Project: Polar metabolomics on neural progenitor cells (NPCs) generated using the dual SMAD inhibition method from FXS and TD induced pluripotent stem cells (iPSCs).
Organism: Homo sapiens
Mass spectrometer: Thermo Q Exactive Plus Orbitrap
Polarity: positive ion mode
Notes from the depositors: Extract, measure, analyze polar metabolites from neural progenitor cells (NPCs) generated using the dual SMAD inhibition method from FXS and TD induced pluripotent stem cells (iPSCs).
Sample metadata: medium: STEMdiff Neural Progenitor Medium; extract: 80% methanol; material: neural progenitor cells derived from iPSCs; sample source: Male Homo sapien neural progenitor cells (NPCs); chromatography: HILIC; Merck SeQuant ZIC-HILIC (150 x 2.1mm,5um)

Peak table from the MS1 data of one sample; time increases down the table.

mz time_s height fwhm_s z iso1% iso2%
332.304 176 8.7e4 9 - - -
80.050 176 6.7e4 21 - - -
826.499 176 6.0e4 9 - - -
121.076 176 5.5e4 14 - - -
76.075 176 5.4e4 26 - - -
235.111 178 1.7e5 48 - - -
761.463 178 6.9e4 13 - - -
398.266 179 8.0e4 26 - - -
181.108 179 5.0e4 33 - - -
483.634 181 9.0e4 10 - - -
557.680 181 8.0e4 13 - - -
212.032 181 7.9e4 16 - - -
158.118 181 5.3e4 11 - - -
193.072 182 1.3e5 29 - - -
212.237 182 7.4e4 24 - - -
133.097 182 7.2e4 64 - - -
528.329 182 6.4e4 9 - - -
754.573 182 5.1e4 7 - - -
352.248 182 4.6e4 11 - - -
150.058 183 3.6e5 29 - - -
246.139 183 2.9e5 27 - - -
91.055 183 2.5e5 59 - - -
104.053 183 1.5e5 30 - - -
346.310 183 1.4e5 21 - - -
133.032 183 1.2e5 29 - - -
314.163 183 8.5e4 19 - - -
101.116 183 6.7e4 79 - - -
319.283 183 6.5e4 10 - - -
79.463 183 5.2e4 14 - - -
330.315 185 2.3e5 16 - - -
142.159 185 1.1e5 156 - - -
278.211 185 1.0e5 137 - - -
190.050 185 9.5e4 33 - - -
522.597 185 9.2e4 120 - - -
168.077 185 6.9e4 21 - - -
448.290 185 5.9e4 23 - - -
283.175 185 5.5e4 16 - - -
93.041 185 5.4e4 13 - - -
304.285 186 9.8e4 13 - - -
586.696 186 7.6e4 13 - - -
349.183 186 7.4e4 17 - - -
494.566 186 5.7e4 20 - - -
306.306 188 5.5e5 26 - - -
174.058 188 3.3e5 21 - - -
532.439 188 2.1e5 154 - - -
146.063 188 1.6e5 24 - - -
488.394 188 1.2e5 49 - - -
127.050 188 1.2e5 21 - - -
285.094 188 9.0e4 101 - - -
194.065 188 8.8e4 24 - - -
205.086 188 7.3e4 83 - - -
226.180 188 5.1e4 11 - - -
318.279 189 2.1e5 26 - - -
89.071 189 1.5e5 104 - - -
284.197 189 1.2e5 83 - - -
81.018 189 8.7e4 11 - - -
149.071 189 8.4e4 103 - - -
142.061 189 7.1e4 101 - - -
202.180 191 4.3e5 56 1 13 -
124.053 191 1.2e5 20 - - -
105.045 191 8.4e4 67 - - -
136.076 191 5.6e4 14 - - -
213.139 191 5.5e4 19 - - -
99.067 192 5.9e4 10 - - -
106.053 192 5.7e4 49 - - -
118.069 192 5.4e4 11 - - -
97.040 193 1.3e5 173 - - -
96.045 193 1.1e5 47 - - -
146.027 193 6.6e4 16 - - -
164.082 195 1.2e5 33 - - -
160.097 195 9.5e4 60 - - -
286.237 195 5.7e4 31 - - -
244.098 195 5.6e4 10 - - -
349.329 195 4.9e4 13 - - -
400.244 196 9.0e4 160 - - -
133.086 196 4.7e4 9 - - -
167.093 198 5.7e5 19 - - -
176.165 198 3.1e5 16 - - -
199.037 198 1.2e5 19 - - -
193.108 198 8.6e4 86 - - -
185.154 198 5.5e4 17 - - -
170.118 199 2.8e5 31 - - -
348.326 199 2.0e5 27 - - -
188.128 199 1.2e5 34 - - -
142.123 201 1.3e5 33 - - -
192.102 201 7.6e4 13 - - -
105.074 201 5.9e4 60 - - -
377.229 201 5.1e4 20 - - -
112.112 201 4.6e4 16 - - -
203.139 202 7.2e4 26 - - -
177.077 202 6.3e4 11 - - -
153.091 202 5.7e4 33 - - -
182.092 202 5.4e4 14 - - -
250.093 203 3.4e5 16 - - -
738.448 203 7.8e4 13 - - -
220.118 203 5.0e4 24 - - -
176.038 205 4.7e5 20 - - -
170.092 205 1.9e5 23 - - -
147.080 205 5.9e4 11 - - -
584.356 205 5.7e4 9 - - -
253.128 205 5.6e4 16 - - -
150.039 205 5.0e4 11 - - -
235.080 205 4.8e4 17 - - -
213.094 205 4.8e4 11 - - -
165.091 206 4.6e4 13 - - -
311.164 208 3.5e5 198 - - -
169.097 208 2.4e5 19 - - -
210.196 208 1.3e5 103 - - -
222.043 208 8.1e4 13 - - -
399.236 208 6.9e4 49 - - -
99.067 208 6.0e4 13 - - -
197.103 208 5.4e4 17 - - -
286.310 208 5.3e4 30 - - -
148.097 209 9.9e4 43 - - -
73.085 209 6.3e4 13 - - -
213.123 209 5.9e4 17 - - -
199.169 209 5.7e4 16 - - -
212.085 209 5.4e4 19 - - -
392.287 209 5.1e4 10 - - -
664.457 209 4.6e4 10 - - -
746.568 209 4.5e4 9 - - -
236.149 209 4.5e4 19 - - -
150.078 211 4.7e4 10 - - -
157.170 212 4.9e5 34 1 11 -
242.284 212 2.9e5 44 - - -
221.096 212 1.1e5 29 - - -
365.207 212 7.4e4 53 - - -
178.098 212 6.8e4 21 - - -
327.078 212 4.7e4 10 - - -
168.102 212 4.5e4 19 - - -
252.109 215 3.7e5 19 - - -
181.108 215 5.1e4 16 - - -
87.056 216 1.2e5 128 - - -
153.066 216 8.6e4 67 - - -
122.097 216 5.0e4 10 - - -
197.129 216 3.9e4 16 - - -
127.087 218 4.2e5 181 - - -
121.040 218 4.0e5 17 - - -
139.050 218 3.5e5 19 - - -
125.082 218 3.2e5 184 - - -
139.087 218 1.2e5 67 - - -
155.118 218 1.1e5 118 - - -
106.087 218 9.8e4 14 - - -
150.066 218 9.5e4 54 - - -
137.107 218 9.1e4 10 - - -
101.035 218 8.3e4 79 - - -
206.067 218 8.1e4 81 - - -
233.078 218 7.5e4 39 - - -
152.107 218 5.9e4 26 - - -
134.081 219 1.4e5 19 - - -
139.098 219 8.0e4 80 - - -
448.290 219 6.7e4 44 - - -
210.079 219 6.4e4 16 - - -
428.275 219 4.4e4 10 - - -
141.051 219 3.7e4 11 - - -
195.081 221 1.1e5 14 - - -
171.078 221 1.0e5 14 - - -
96.056 221 7.9e4 97 - - -
117.066 221 7.0e4 76 - - -
326.207 221 6.4e4 26 - - -
352.248 221 6.2e4 61 - - -
154.061 221 4.2e4 10 - - -
134.060 222 5.1e5 14 - - -
196.078 222 4.1e5 14 - - -
137.046 222 2.1e5 19 - - -
91.030 222 1.3e5 174 - - -
368.425 222 1.1e5 117 - - -
100.022 222 8.1e4 21 - - -
141.102 222 7.9e4 89 - - -
198.112 222 7.0e4 41 - - -
235.080 222 4.5e4 10 - - -
650.395 222 4.5e4 7 - - -
102.128 223 6.0e5 108 - - -
109.032 223 3.6e5 14 - - -
274.055 223 2.6e5 14 - - -
81.045 223 2.5e5 198 - - -
124.076 223 1.6e5 24 - - -
244.154 223 1.2e5 29 - - -
185.128 223 1.1e5 51 - - -
494.566 223 5.1e4 23 - - -
169.134 225 4.7e5 64 - - -
200.143 225 2.7e5 46 - - -
228.232 225 2.5e5 188 - - -
170.074 225 1.8e5 13 - - -
180.102 225 8.4e4 137 - - -
273.058 225 8.2e4 10 - - -
183.095 225 6.9e4 11 - - -
256.263 225 6.8e4 54 - - -
126.091 225 6.6e4 69 - - -
186.008 225 5.4e4 6 - - -
183.113 225 5.1e4 17 - - -
404.236 225 4.7e4 16 - - -
204.124 225 4.5e4 11 - - -
211.096 225 4.4e4 20 - - -
143.118 226 1.2e5 57 - - -
137.071 226 1.1e5 120 - - -
663.453 226 9.7e4 167 - - -
151.087 226 9.5e4 83 - - -
227.125 226 9.5e4 73 - - -
273.070 226 8.1e4 19 - - -
531.408 226 7.1e4 51 - - -
122.060 226 6.5e4 47 - - -
128.954 228 6.3e5 61 - - -
109.076 228 3.4e5 98 - - -
144.927 228 1.8e5 69 - - -
163.075 228 1.6e5 180 - - -
110.060 228 1.1e5 165 - - -
280.162 228 7.2e4 61 - - -
136.076 228 7.1e4 59 - - -
408.272 228 7.0e4 43 - - -
112.112 228 5.8e4 26 - - -
177.106 228 5.5e4 19 - - -
214.253 229 2.4e5 70 - - -
515.413 229 1.1e5 103 - - -
283.103 229 4.5e4 13 - - -
87.100 231 5.2e5 6 - - -
113.071 231 5.2e5 56 - - -
146.980 231 5.0e5 13 - - -
155.154 231 4.8e5 30 - - -
172.112 231 4.8e5 47 - - -
85.077 231 4.7e5 56 - - -
140.082 231 4.5e5 175 - - -
87.092 231 3.9e5 39 - - -
102.092 231 3.9e5 199 - - -
107.061 231 3.6e5 63 - - -
139.123 231 3.4e5 84 - - -
200.184 231 3.3e5 191 - - -
136.087 231 3.3e5 100 - - -
115.087 231 2.9e5 69 - - -
101.071 231 2.6e5 171 - - -
197.165 231 2.5e5 41 - - -
163.098 231 2.4e5 87 - - -
125.107 231 2.3e5 46 - - -
149.082 231 2.2e5 124 - - -
261.131 231 2.1e5 17 - - -
148.087 231 1.9e5 76 - - -
134.071 231 1.9e5 36 - - -
138.066 231 1.8e5 118 - - -
71.074 231 1.7e5 6 - - -
123.092 231 1.7e5 49 - - -
94.066 231 1.6e5 46 - - -
114.128 231 1.5e5 33 - - -
150.103 231 1.5e5 57 - - -
164.093 231 1.4e5 94 - - -
302.284 231 1.4e5 66 - - -
136.112 231 1.4e5 46 - - -
138.103 231 1.3e5 60 - - -
179.093 231 1.2e5 71 - - -
84.056 231 1.2e5 167 - - -
185.111 231 1.1e5 30 - - -
135.067 231 1.1e5 123 - - -
153.102 231 9.7e4 79 - - -
128.144 231 9.2e4 148 - - -
300.202 231 8.5e4 90 - - -
187.144 231 8.2e4 27 - - -
133.076 231 8.2e4 84 - - -
188.107 231 7.4e4 20 - - -
121.076 231 7.2e4 51 - - -
349.183 231 7.0e4 41 - - -
204.051 231 6.8e4 29 - - -
125.038 231 6.7e4 27 - - -
127.050 231 6.5e4 17 - - -
165.102 231 5.7e4 19 - - -
173.082 231 5.7e4 26 - - -
130.123 231 5.2e4 23 - - -
416.373 231 4.8e4 11 - - -
122.071 232 5.6e5 211 - - -
111.056 232 2.8e5 183 - - -
100.051 232 2.3e5 181 - - -
145.097 232 1.7e5 183 - - -
219.080 232 1.3e5 21 - - -
102.067 232 9.0e4 103 - - -
155.081 232 9.0e4 118 - - -
232.170 232 6.9e4 19 - - -
550.628 232 6.1e4 67 - - -
270.103 232 5.9e4 13 - - -
115.050 232 5.4e4 20 - - -
664.457 232 5.4e4 10 - - -
193.095 233 9.1e4 89 - - -
167.082 233 8.9e4 47 - - -
232.165 233 8.1e4 11 - - -
312.130 233 7.4e4 20 - - -
199.169 233 5.2e4 11 - - -
269.161 235 1.1e5 26 - - -
85.029 235 7.1e4 23 - - -
248.201 235 6.2e4 11 - - -
172.146 235 5.4e4 34 - - -
181.108 235 4.4e4 13 - - -
284.295 236 9.9e4 158 - - -
261.121 236 9.7e4 83 - - -
245.149 236 9.6e4 40 - - -
158.118 236 6.9e4 46 - - -
233.151 236 6.3e4 20 - - -
209.102 236 5.5e4 21 - - -
149.074 238 2.7e5 57 - - -
150.113 238 1.7e5 20 - - -
157.097 238 8.6e4 118 - - -
189.123 238 8.0e4 29 - - -
243.120 238 7.5e4 17 - - -
151.062 238 6.5e4 20 - - -
277.199 239 4.2e5 180 - - -
218.211 239 1.8e5 33 - - -
172.043 241 1.9e5 29 - - -
232.167 241 9.1e4 14 - - -
209.154 241 4.7e4 16 - - -
204.087 241 4.6e4 17 - - -
120.056 241 4.3e4 13 - - -
125.071 242 3.4e5 177 - - -
175.098 242 1.9e5 73 - - -
234.185 242 1.3e5 83 - - -
168.113 242 8.8e4 37 - - -
277.105 242 8.6e4 50 - - -
208.133 242 7.1e4 33 - - -
177.077 242 7.0e4 34 - - -
254.102 242 7.0e4 17 - - -
103.087 242 6.5e4 53 - - -
147.055 242 5.8e4 19 - - -
226.180 242 5.6e4 16 - - -
174.091 242 5.5e4 37 - - -
135.081 242 5.1e4 13 - - -
106.087 242 5.0e4 11 - - -
235.080 242 4.9e4 13 - - -
113.060 242 4.7e4 9 - - -
185.092 242 4.6e4 19 - - -
409.183 244 1.1e5 134 - - -
339.264 244 8.3e4 80 - - -
205.064 244 7.9e4 17 - - -
211.133 244 5.4e4 13 - - -
306.072 245 1.2e5 17 - - -
560.471 245 7.7e4 81 - - -
399.236 245 6.3e4 24 - - -
212.085 245 4.4e4 7 - - -
201.196 246 1.9e5 41 - - -
80.050 246 1.0e5 71 - - -
299.350 246 6.6e4 11 - - -
269.211 246 6.2e4 26 - - -
327.078 246 6.1e4 10 - - -
377.229 246 5.4e4 26 - - -
266.079 248 5.0e5 28 - - -
489.212 248 2.5e5 14 - - -
238.180 248 1.0e5 123 - - -
222.084 249 2.2e5 14 - - -
83.085 249 1.6e5 17 - - -
128.107 249 1.6e5 101 - - -
203.103 249 1.0e5 23 - - -
122.027 249 8.7e4 24 - - -
199.169 249 7.2e4 6 - - -
704.578 249 6.0e4 40 - - -
168.102 249 5.2e4 26 - - -
213.094 249 5.1e4 7 - - -
285.124 251 4.1e5 26 - - -
206.147 251 1.8e5 177 - - -
222.090 251 1.7e5 13 - - -
702.288 251 1.2e5 10 - - -
225.123 251 1.1e5 20 - - -
130.050 251 9.9e4 21 - - -
362.211 251 9.4e4 20 - - -
307.106 251 9.3e4 20 - - -
509.170 251 7.3e4 13 - - -
139.075 251 6.6e4 19 - - -
222.130 252 3.4e5 17 - - -
455.185 252 2.0e5 27 - - -
222.137 252 1.8e5 20 - - -
309.184 252 1.5e5 17 - - -
321.220 252 1.3e5 20 - - -
76.257 252 9.9e4 13 - - -
112.076 252 7.1e4 66 - - -
216.158 252 6.9e4 11 - - -
131.082 252 6.8e4 74 - - -
310.216 253 5.9e5 28 - - -
295.205 253 3.8e5 16 - - -
902.468 253 3.4e5 10 1 41 -
481.180 253 3.2e5 13 - - -
288.253 253 2.6e5 20 - - -
280.169 253 2.6e5 7 - - -
75.100 253 2.5e5 16 - - -
709.390 253 2.1e5 14 1 43 -
403.232 253 2.0e5 187 - - -
392.221 253 2.0e5 23 - - -
487.188 253 1.8e5 20 - - -
98.097 253 1.3e5 94 - - -
434.207 253 1.3e5 14 - - -
126.103 253 1.3e5 14 - - -
75.056 253 1.2e5 120 - - -
161.082 253 1.2e5 41 - - -
282.053 253 1.1e5 30 - - -
157.134 253 9.1e4 110 - - -
162.103 253 8.8e4 57 - - -
100.824 253 8.7e4 10 - - -
176.093 253 7.8e4 67 - - -
200.201 253 7.7e4 141 - - -
199.185 253 6.7e4 14 - - -
178.097 253 6.5e4 13 - - -
123.011 253 5.8e4 18 - - -
174.128 255 2.4e5 201 - - -
123.067 255 1.9e5 13 - - -
223.733 255 1.5e5 11 - - -
708.296 255 1.4e5 17 - - -
220.516 255 1.4e5 16 - - -
284.331 255 9.8e4 150 - - -
